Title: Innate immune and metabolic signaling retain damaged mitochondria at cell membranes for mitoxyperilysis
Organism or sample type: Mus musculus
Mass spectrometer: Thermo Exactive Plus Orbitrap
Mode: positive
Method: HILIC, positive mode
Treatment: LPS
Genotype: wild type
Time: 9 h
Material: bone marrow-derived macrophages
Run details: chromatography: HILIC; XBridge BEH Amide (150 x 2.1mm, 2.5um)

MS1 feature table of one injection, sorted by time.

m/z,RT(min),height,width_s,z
430.0102,18.38,1.0e6,11,-
386.0460,18.38,9.2e5,13,-
736.9712,18.38,9.2e5,54,1
512.0136,18.38,7.3e5,13,-
615.9972,18.38,6.5e5,11,-
647.5048,18.38,6.0e5,11,-
533.9957,18.38,4.8e5,16,-
364.0641,18.38,4.6e5,9,-
697.9996,18.38,4.4e5,9,-
688.5055,18.38,4.2e5,11,-
862.0049,18.38,3.2e5,7,-
729.5075,18.38,2.6e5,9,-
365.1043,18.41,2.5e6,20,1
136.0481,18.41,1.0e6,9,-
653.4966,18.41,8.2e5,9,-
285.0549,18.41,5.8e5,9,-
277.9881,18.41,5.1e5,11,-
234.0246,18.41,4.2e5,7,-
606.5038,18.41,3.3e5,9,-
237.9959,18.45,1.4e6,9,-
463.9760,18.45,1.1e6,9,-
530.4933,18.45,9.5e5,9,-
259.9779,18.45,8.8e5,9,-
612.4950,18.45,8.4e5,9,-
571.4941,18.45,8.2e5,11,-
709.9804,18.45,8.0e5,18,-
299.9700,18.45,7.1e5,9,-
381.9729,18.45,6.8e5,9,-
791.9832,18.45,6.4e5,16,-
441.9943,18.45,6.0e5,9,-
873.9856,18.45,4.7e5,22,-
596.4749,18.45,3.2e5,45,-
800.9785,18.45,3.1e5,25,-
721.0155,18.49,9.2e5,54,-
304.9999,18.49,5.5e5,20,-
326.9818,18.49,4.7e5,16,-
339.9805,18.49,4.6e5,11,-
846.0238,18.49,4.2e5,65,-
667.9893,18.49,4.0e5,16,-
749.9907,18.49,3.1e5,20,-
